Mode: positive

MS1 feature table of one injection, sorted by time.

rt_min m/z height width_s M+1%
16.98 526.530 4.6e1 8 -
16.98 522.512 4.5e1 6 -
16.98 583.483 1.6e1 4 -
16.99 399.319 3.1e1 5 -
16.99 570.616 2.6e1 5 -
17.00 399.312 2.9e1 8 -
17.01 226.183 4.5e1 4 -
17.01 747.666 1.8e1 4 -
17.01 173.137 1.7e1 2 -
17.01 577.395 1.4e1 5 -
17.02 545.467 3.6e1 6 -
17.02 555.580 2.8e1 4 -
17.02 336.324 1.9e1 3 -
17.02 500.511 1.6e1 5 -
17.03 575.541 4.1e1 4 -
17.03 697.653 3.7e1 4 -
17.03 677.488 2.7e1 4 -
17.03 543.478 2.6e1 4 -
17.03 764.529 2.0e1 5 -
17.03 446.314 1.4e1 5 -
17.04 629.575 4.9e1 10 -
17.04 508.487 4.8e1 17 -
17.04 553.548 4.7e1 8 -
17.04 535.505 3.6e1 3 -
17.04 750.707 2.8e1 4 -
17.05 510.510 4.9e1 8 -
17.05 512.519 4.7e1 5 -
17.05 584.608 4.1e1 5 -
17.05 480.459 2.4e1 5 -
17.05 371.280 2.1e1 8 -
17.06 182.194 5.5e1 25 -
17.06 549.522 4.9e1 6 -
17.06 573.511 4.7e1 4 -
17.06 698.668 4.5e1 9 -
17.06 693.685 4.4e1 3 -
17.06 520.487 4.3e1 9 -
17.06 102.132 3.6e1 5 -
17.06 688.663 6.1e1 3 -
17.06 563.522 6.0e1 5 -
17.06 587.520 5.4e1 8 -
17.06 146.983 3.9e1 34 -
17.06 655.587 3.7e1 8 -
17.06 737.724 2.4e1 6 -
17.07 546.506 5.9e1 7 -
17.07 659.625 5.5e1 13 -
17.07 714.680 5.5e1 3 -
17.07 551.540 5.3e1 7 -
17.07 653.673 4.2e1 11 -
17.07 528.546 3.3e1 4 -
17.07 124.089 1.4e1 7 -
17.08 744.737 2.9e1 4 -
17.08 102.096 1.9e1 4 -
17.08 515.451 1.5e1 5 -
17.08 621.409 1.5e1 5 -
17.09 659.622 6.2e1 9 -
17.09 631.598 5.6e1 4 -
17.09 628.569 5.4e1 3 -
17.09 540.557 5.3e1 4 -
17.09 684.630 5.2e1 4 71
17.09 673.626 4.8e1 3 -
17.09 521.486 3.9e1 12 -
17.09 438.398 2.3e1 3 -
17.09 499.411 2.2e1 10 -
17.09 500.521 1.7e1 4 -
17.10 561.519 5.6e1 9 -
17.10 601.530 5.4e1 6 -
17.10 537.522 4.8e1 5 -
17.10 357.261 4.2e1 3 -
17.10 587.531 4.1e1 5 -
17.10 521.477 3.3e1 5 -
17.10 731.706 3.1e1 11 -
17.10 273.169 2.6e1 6 -
17.10 514.541 2.2e1 9 -
17.10 452.396 2.1e1 8 -
17.10 170.097 1.9e1 7 -
17.10 470.477 1.3e1 6 -
17.10 485.381 1.2e1 4 -
17.11 182.191 5.5e1 6 -
17.11 670.626 4.9e1 8 -
17.11 526.531 4.9e1 4 -
17.11 569.594 3.5e1 11 -
17.11 555.564 3.2e1 13 -
17.11 473.355 2.8e1 8 -
17.11 380.336 2.5e1 6 -
17.11 250.181 1.7e1 3 -
17.11 477.403 1.5e1 9 -
17.12 600.541 5.7e1 2 -
17.12 589.547 5.4e1 8 -
17.12 655.605 4.4e1 2 -
17.12 498.500 3.7e1 9 -
17.12 625.660 3.2e1 6 -
17.12 484.491 2.8e1 5 -
17.12 493.455 2.5e1 3 -
17.12 158.966 1.6e1 5 -
17.12 111.020 1.5e1 12 -
17.12 586.536 4.2e1 5 -
17.12 732.721 4.1e1 6 -
17.13 686.652 6.3e1 14 -
17.13 551.532 5.3e1 4 -
17.13 136.023 2.1e1 7 -
17.13 461.382 1.6e1 6 -
17.14 628.583 6.0e1 12 -
17.14 572.509 4.6e1 8 -
17.14 535.496 4.4e1 6 -
17.14 445.319 3.7e1 3 -
17.14 391.290 3.7e1 18 -
17.14 667.600 3.7e1 3 -
17.14 541.555 1.7e1 5 -
17.15 623.639 5.7e1 5 -
17.15 689.669 4.2e1 6 -
17.15 547.505 4.2e1 7 -
17.15 531.413 3.9e1 4 -
17.16 571.484 3.9e1 8 -
17.16 735.689 3.0e1 5 -
17.16 619.443 1.9e1 3 -
17.17 524.515 5.6e1 9 -
17.17 601.547 4.9e1 7 -
17.17 561.511 4.6e1 5 -
17.17 698.661 4.6e1 4 -
17.17 669.623 4.1e1 13 -
17.17 722.548 3.3e1 5 -
17.17 380.341 3.1e1 5 -
17.17 742.714 2.6e1 5 -
17.17 528.562 2.1e1 9 -
17.17 699.644 3.7e1 8 -
17.17 102.092 3.2e1 11 -
17.17 497.490 1.9e1 6 -
17.18 640.637 6.1e1 5 -
17.18 589.541 5.8e1 3 -
17.18 441.310 5.1e1 8 -
17.18 844.646 4.6e1 6 -
17.18 702.688 4.5e1 6 -
17.18 701.416 4.3e1 5 -
17.18 509.489 3.5e1 5 -
17.18 612.639 3.5e1 7 -
17.18 597.506 2.9e1 7 -
17.18 556.462 2.8e1 4 -
17.18 129.991 2.7e1 13 -
17.18 774.563 2.2e1 4 68
17.18 490.438 1.9e1 5 -
17.18 489.336 1.7e1 4 -
17.18 147.934 1.4e1 4 -
17.19 399.319 5.2e1 6 -
17.19 504.446 2.4e1 4 -
17.19 149.025 1.2e1 4 -
17.20 673.649 4.6e1 6 -
17.20 313.237 3.7e1 5 -
17.20 555.575 3.7e1 10 -
17.20 711.544 3.6e1 4 -
17.20 498.510 3.5e1 11 -
17.20 512.417 1.6e1 5 -
17.21 633.608 6.1e1 4 -
17.21 575.535 5.4e1 5 -
17.21 708.730 5.4e1 5 -
17.21 553.548 4.7e1 8 -
17.21 705.550 3.4e1 5 -
17.21 102.088 2.9e1 6 -
17.21 677.491 2.3e1 4 -
17.21 407.329 1.5e1 6 -
17.22 600.558 6.2e1 4 -
17.22 706.697 5.8e1 4 -
17.22 685.640 3.7e1 9 -
17.22 767.567 3.1e1 3 -
17.22 519.460 2.6e1 2 -
17.22 463.406 1.7e1 6 -
17.22 124.093 1.5e1 4 -
17.23 587.525 4.7e1 6 -
17.23 570.486 4.6e1 3 -
17.23 655.601 4.3e1 3 -
17.23 313.242 2.5e1 5 -
17.23 785.710 2.1e1 5 -
17.23 442.306 1.7e1 3 -
17.23 490.448 1.5e1 6 -
17.23 548.523 5.5e1 7 -
17.23 182.195 4.7e1 6 -
17.23 523.503 3.6e1 5 -
17.23 492.457 2.6e1 11 -
17.24 657.616 5.6e1 12 -
17.24 651.665 5.1e1 6 -
17.24 586.531 4.2e1 4 -
17.24 487.367 3.9e1 6 -
17.24 541.543 3.3e1 5 -
17.24 529.441 2.6e1 5 -
17.24 761.615 2.4e1 5 -
17.24 170.103 1.4e1 9 -
17.24 450.402 1.3e1 5 -
17.24 499.518 1.3e1 3 -
17.25 575.530 5.6e1 7 -
17.25 561.524 5.5e1 4 -
17.25 611.635 4.2e1 6 -
17.25 724.691 4.1e1 7 -
17.25 533.486 3.5e1 8 -
17.25 489.345 3.0e1 4 -
17.25 511.498 2.9e1 5 -
17.25 464.411 2.6e1 4 -
17.25 380.338 2.4e1 5 -
17.25 681.481 2.1e1 3 -
17.26 537.514 5.5e1 16 -
17.26 704.690 5.5e1 3 -
17.26 677.660 5.4e1 3 -
17.26 549.518 5.0e1 8 -
17.26 553.556 4.9e1 4 -
17.26 697.656 4.3e1 9 -
17.26 401.297 4.3e1 19 -
17.26 742.741 2.1e1 6 -
17.27 718.690 6.1e1 4 -
17.27 641.598 5.5e1 5 -
17.27 539.535 5.2e1 19 -
17.27 684.645 4.9e1 7 -
17.27 599.533 4.5e1 9 -
17.27 720.724 4.3e1 3 -
17.27 585.497 3.1e1 3 -
17.27 768.729 2.1e1 4 -
17.27 495.467 2.0e1 4 -
17.27 698.241 2.0e1 5 -
17.28 738.696 3.9e1 6 -
17.28 570.591 3.9e1 7 -
17.28 520.474 3.3e1 4 -
17.28 545.482 3.3e1 6 -
17.28 380.342 3.0e1 15 -
17.28 265.969 2.9e1 6 -
17.28 467.416 1.9e1 4 -
17.28 500.527 1.8e1 3 -
17.28 533.363 1.7e1 4 -
17.28 563.537 5.9e1 10 -
17.28 522.500 5.5e1 13 -
17.28 581.587 5.5e1 7 -
17.28 758.720 3.4e1 8 -
17.28 482.414 3.4e1 3 -
17.28 507.465 2.9e1 4 -
17.28 728.690 2.8e1 4 -
17.28 542.573 2.7e1 5 -
17.28 273.172 2.4e1 4 -
17.29 540.554 6.2e1 9 -
17.29 722.673 5.7e1 5 -
17.29 651.656 5.7e1 6 -
17.29 524.524 5.7e1 4 -
17.29 587.536 4.8e1 8 -
17.29 521.486 3.4e1 5 -
17.29 509.490 3.3e1 12 -
17.29 102.129 3.2e1 20 -
17.29 735.733 3.1e1 4 -
17.29 684.225 2.9e1 7 -
17.29 304.981 1.4e1 6 -
17.30 643.600 5.4e1 3 -
17.30 355.285 2.8e1 3 -
17.31 547.495 5.1e1 10 -
17.31 573.521 4.8e1 9 -
17.31 441.308 4.0e1 5 -
17.31 691.697 3.5e1 6 -
17.32 694.685 6.2e1 4 -
17.32 672.632 6.2e1 4 -
17.32 617.568 6.1e1 5 -
17.32 563.528 5.7e1 4 -
17.32 549.506 4.5e1 4 -
17.32 687.646 4.3e1 4 -
17.32 421.339 3.5e1 8 -
17.32 438.388 3.0e1 5 -
17.32 483.476 1.6e1 4 -
17.33 677.661 6.1e1 5 -
17.33 551.537 5.7e1 6 -
17.33 589.560 5.7e1 4 -
17.33 663.667 5.5e1 5 -
17.33 558.510 4.2e1 3 -
17.34 551.524 5.6e1 7 -
17.34 659.625 4.9e1 6 -
17.34 518.469 2.8e1 6 -
17.34 504.455 2.0e1 3 -
17.34 535.502 4.8e1 11 -
17.34 519.468 4.2e1 10 -
17.34 313.241 2.6e1 6 -
17.34 597.496 2.6e1 4 -
17.34 467.427 2.0e1 5 -
17.34 327.248 1.7e1 7 -
17.34 453.412 1.6e1 4 -
17.35 721.601 5.6e1 6 -
17.35 599.524 4.5e1 8 -
17.35 656.604 4.5e1 5 -
17.35 720.753 4.3e1 5 -
17.35 762.754 3.3e1 5 -
17.35 556.575 3.2e1 4 -
17.35 494.476 2.9e1 3 -
17.35 503.427 2.8e1 5 -
17.35 484.502 2.6e1 4 -
17.36 687.635 5.4e1 2 -
17.36 482.427 3.5e1 4 -
17.37 526.530 5.5e1 3 -
17.37 683.627 4.1e1 4 -
17.37 559.508 3.8e1 4 -
17.37 691.523 3.7e1 6 -
17.37 493.448 2.6e1 6 -
17.37 452.418 2.1e1 7 -
17.37 410.358 1.8e1 4 -
17.38 537.511 5.0e1 8 -
17.38 719.725 3.5e1 6 -
17.38 507.475 3.3e1 6 -
17.38 516.454 2.3e1 8 -
17.39 642.598 5.6e1 6 -
17.39 629.577 5.2e1 8 -
17.39 745.655 3.3e1 3 -
17.39 727.674 3.0e1 5 -
17.39 497.476 2.9e1 3 -
17.39 601.542 6.1e1 10 -
17.39 641.599 4.8e1 6 -
17.39 511.498 3.2e1 9 -
17.39 339.349 2.6e1 3 -
17.39 530.480 1.5e1 5 -
17.40 534.504 5.5e1 14 -
17.40 560.509 4.8e1 5 -
17.40 569.590 3.5e1 9 -
17.40 357.260 3.5e1 12 -
17.40 528.552 2.8e1 8 -
17.40 406.343 2.8e1 4 -
17.41 615.561 6.0e1 8 -
17.41 182.191 5.7e1 8 -
17.41 670.622 5.5e1 3 -
17.41 523.507 3.9e1 4 -
17.41 763.533 3.8e1 3 -
17.41 408.354 2.7e1 2 -
17.41 790.780 1.3e1 4 -
17.42 685.650 4.2e1 5 -
17.42 584.611 3.9e1 4 -
17.42 712.656 3.8e1 8 -
17.42 505.447 2.9e1 7 -
17.42 766.732 2.4e1 10 -
17.42 481.449 2.1e1 4 -
17.43 730.697 4.8e1 4 -
17.43 716.686 4.8e1 3 -
17.43 611.642 4.8e1 6 -
17.43 665.678 4.4e1 6 -
17.43 521.487 3.6e1 5 -
17.43 217.109 3.1e1 8 -
17.43 129.987 2.0e1 3 -
17.43 136.028 1.6e1 5 -
17.44 597.611 5.8e1 3 -
17.44 589.546 5.7e1 4 -
17.44 706.696 5.3e1 4 -
17.44 671.625 4.7e1 3 -
17.44 525.519 4.1e1 7 -
17.44 518.460 3.1e1 4 -
17.44 514.526 3.1e1 4 -
17.44 477.417 2.5e1 8 -
17.44 158.965 2.1e1 5 -
17.44 444.353 1.4e1 8 -
17.45 702.675 6.0e1 9 -
17.45 656.617 5.5e1 4 -
17.45 567.567 5.3e1 13 -
17.45 545.487 3.3e1 5 -
17.45 597.523 3.3e1 4 -
17.45 750.724 3.0e1 3 66
17.45 694.496 2.5e1 5 -
17.45 537.515 5.8e1 8 -
17.45 599.534 5.0e1 3 -
17.45 719.567 2.7e1 6 -
17.46 661.639 6.1e1 5 -
17.46 614.545 6.0e1 4 -
17.46 710.678 5.2e1 9 -
17.46 764.548 4.9e1 11 -
17.46 575.526 4.9e1 5 -
17.46 510.502 4.8e1 10 -
17.47 718.721 4.8e1 4 -
17.47 583.589 4.7e1 7 -
17.47 512.512 4.5e1 9 -
17.47 653.687 3.9e1 7 -
17.47 102.127 3.9e1 4 -
17.47 357.271 3.8e1 10 -
17.47 758.706 2.9e1 5 -
17.47 226.957 2.8e1 9 -
17.47 103.961 2.8e1 4 -
17.47 482.474 2.8e1 13 -
17.47 490.437 2.1e1 7 -
17.47 664.458 2.1e1 3 -
17.47 497.491 1.9e1 8 -
17.47 733.526 1.8e1 5 -
17.47 817.668 1.7e1 4 -
17.48 645.607 5.9e1 18 -
17.48 575.538 5.7e1 9 -
17.48 587.536 4.6e1 9 -
17.48 509.479 2.8e1 4 -
17.48 583.494 2.4e1 4 -
17.48 170.103 1.4e1 4 -
17.49 684.636 5.7e1 16 62
17.49 703.683 4.1e1 3 -
17.49 555.578 2.8e1 5 -
17.49 265.967 2.6e1 7 -
17.49 484.384 1.9e1 11 -
17.49 686.454 1.5e1 3 -
17.50 601.539 5.1e1 6 -
17.50 700.673 4.5e1 7 -
17.50 535.492 4.4e1 5 -
17.50 547.500 4.4e1 13 -
17.50 102.131 3.7e1 5 -
17.50 759.676 3.4e1 4 -
17.50 511.505 3.1e1 6 -
17.50 480.452 3.0e1 6 -
17.50 752.709 2.6e1 5 -
17.50 503.419 2.4e1 5 -
17.50 408.369 1.7e1 5 -
17.50 410.368 1.6e1 3 -
17.50 642.603 5.3e1 4 -
